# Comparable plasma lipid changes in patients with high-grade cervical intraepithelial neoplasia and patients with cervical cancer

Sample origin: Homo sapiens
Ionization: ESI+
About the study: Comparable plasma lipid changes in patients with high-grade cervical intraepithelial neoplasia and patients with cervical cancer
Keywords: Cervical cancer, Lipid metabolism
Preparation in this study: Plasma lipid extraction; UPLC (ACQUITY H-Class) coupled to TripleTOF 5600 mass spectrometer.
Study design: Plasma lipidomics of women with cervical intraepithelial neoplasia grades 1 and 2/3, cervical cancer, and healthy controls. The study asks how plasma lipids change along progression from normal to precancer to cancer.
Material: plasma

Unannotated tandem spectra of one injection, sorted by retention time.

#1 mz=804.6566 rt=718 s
804.6594(100)  746.5981(99)  804.6675(92)  746.6097(91)  804.6514(87)  746.6213(71)  746.5711(35)

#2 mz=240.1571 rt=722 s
127.0841(100)  127.0937(51)  90.0619(33)  180.9842(33)  58.0374(16)  223.1497(16)

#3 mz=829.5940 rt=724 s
829.5908(100)  771.6167(45)  184.0710(22)  444.3234(22)

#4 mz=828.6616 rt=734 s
828.6502(100)  770.6037(76)  828.6624(69)  770.5880(31)  770.6194(31)

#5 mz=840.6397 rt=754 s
840.6376(100)  840.6499(77)  752.5658(6)  124.9981(3)

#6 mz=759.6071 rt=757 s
759.6169(100)  759.6052(49)  184.0762(10)

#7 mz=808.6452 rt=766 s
808.6396(100)  808.6557(74)  205.9085(4)

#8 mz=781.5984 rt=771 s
781.6056(100)  781.5898(94)  640.5612(11)  759.6691(11)  510.8185(5)

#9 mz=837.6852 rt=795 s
837.6832(100)  785.6589(21)  785.6035(14)

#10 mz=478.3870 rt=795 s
478.3824(100)  478.3885(93)  88.1122(62)  88.1161(48)  88.1082(22)  88.1214(18)  59.0622(7)  59.0687(4)

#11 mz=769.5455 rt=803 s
769.5487(100)  769.5408(92)  628.6053(16)  82.9294(8)

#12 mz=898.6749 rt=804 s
898.6665(100)  898.6877(72)  840.6504(17)  840.6381(10)  184.0667(3)

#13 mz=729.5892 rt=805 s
729.5859(100)  729.5936(65)  712.5361(11)  59.0645(6)  369.3499(6)  405.8857(6)  461.1091(6)  569.8205(6)  579.9120(6)  609.8735(6)  633.3508(6)  642.3502(6)  645.1822(6)  666.6174(6)  667.1939(6)  685.8770(6)

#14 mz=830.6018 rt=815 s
830.5959(100)  830.6082(91)  385.2727(6)  446.3538(4)  772.5822(4)

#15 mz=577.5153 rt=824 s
577.5165(100)  91.0529(5)  249.0041(5)  532.4707(5)  533.9128(5)  554.2659(5)  560.2996(5)  567.4324(5)  575.5081(5)  575.7285(5)

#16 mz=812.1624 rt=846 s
812.1589(100)  812.1508(75)  812.1710(54)  788.6635(41)  788.6754(30)  788.6516(25)  787.6520(22)  810.6617(22)  809.6442(19)

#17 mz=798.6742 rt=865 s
798.6793(100)  798.6673(99)  780.6699(39)  636.6304(19)  780.6580(19)

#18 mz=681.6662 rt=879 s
681.6681(100)  59.0654(13)

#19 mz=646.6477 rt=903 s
646.6473(100)  646.6545(96)  264.2736(7)  628.6270(7)

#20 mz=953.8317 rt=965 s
953.8311(100)  953.8616(64)  953.8442(56)  953.8224(50)  953.8747(47)  953.8093(42)  953.6609(39)  953.6696(33)  953.6958(26)  953.9009(26)  953.6827(23)  953.7264(21)  953.7351(16)  953.9183(13)  953.9751(13)  953.6478(8)

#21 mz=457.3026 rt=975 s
457.3035(100)  440.2850(18)  396.9633(11)  399.2016(11)  440.2524(11)

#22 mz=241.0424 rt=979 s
181.0243(100)  241.0403(82)  181.0167(55)  139.9970(50)  139.9936(27)  182.9914(27)  163.9939(18)  180.9729(18)  181.9760(18)  122.9751(14)

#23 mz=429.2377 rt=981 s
429.2403(100)  429.2315(61)  59.0602(22)

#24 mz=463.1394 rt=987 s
446.1208(100)  463.1411(100)  446.1118(91)  179.0222(37)  430.0898(37)  430.0840(28)

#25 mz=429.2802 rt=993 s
429.2788(100)  429.2846(86)  173.0298(12)

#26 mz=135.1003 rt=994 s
135.1023(100)  73.0656(30)  73.0692(30)  89.0605(25)  73.0716(20)  73.0607(10)  89.0551(10)  89.0631(10)  89.0685(10)  59.0536(5)  63.0472(5)  73.0861(5)  77.0434(5)  88.0805(5)

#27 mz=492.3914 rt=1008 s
102.1292(100)  492.3929(72)  492.3866(48)  102.1249(43)  102.1321(34)  434.2666(9)

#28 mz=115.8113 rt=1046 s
74.0982(100)  72.0823(5)

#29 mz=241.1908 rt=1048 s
181.0223(100)  181.0185(62)  139.9936(28)  139.9970(28)  182.9875(22)  163.9993(19)  181.0318(19)  182.9933(19)  180.9767(16)  181.0356(16)

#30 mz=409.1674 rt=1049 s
409.1661(100)  392.2846(23)  392.2930(23)  59.0624(15)

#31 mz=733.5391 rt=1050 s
733.5322(100)  733.5436(77)  733.5169(45)  733.4365(34)  733.5781(22)  733.9800(16)  733.2834(11)  733.6508(11)  733.8000(11)  733.8575(11)

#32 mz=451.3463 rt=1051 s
451.3412(100)  59.0625(55)  60.0656(15)

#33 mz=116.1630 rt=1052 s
74.0983(100)  72.0811(5)

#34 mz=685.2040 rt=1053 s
685.2048(100)  685.2122(61)  627.3958(11)  155.9739(5)

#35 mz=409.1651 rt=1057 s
409.1629(100)  392.2871(18)  351.1664(14)  149.0179(9)  204.0818(9)  244.9537(9)  269.0008(9)  351.1903(9)

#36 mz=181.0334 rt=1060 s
181.0336(100)  122.9719(29)  139.9985(29)  139.9952(25)  122.9797(21)  139.9701(13)  163.9973(13)

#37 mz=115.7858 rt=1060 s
74.0993(100)  72.0810(4)

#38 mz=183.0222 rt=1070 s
141.9933(100)  141.9967(100)  183.0238(82)  124.9683(69)  124.9714(56)  165.9992(37)  165.9901(25)  141.9614(19)

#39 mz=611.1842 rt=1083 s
611.1796(100)  611.1901(95)  356.0661(14)  282.0468(9)  486.8440(9)  222.0833(4)  424.8670(4)

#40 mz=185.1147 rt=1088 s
185.1134(100)  185.1173(69)  84.0853(12)  126.0877(12)  84.0801(8)  57.0323(4)

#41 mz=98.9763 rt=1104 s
98.9786(100)  98.9758(89)  58.0741(16)  54.9873(14)  54.9915(14)  80.9728(11)  58.0698(11)  54.9957(8)  58.0644(8)  82.0686(6)  72.0439(5)

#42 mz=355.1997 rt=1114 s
355.2029(100)  59.0601(33)

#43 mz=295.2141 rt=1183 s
263.2416(100)  245.2286(72)  245.2330(56)  263.2324(42)  84.0827(28)  107.0857(28)  175.1439(28)  179.1834(28)  245.2175(28)  277.2508(28)
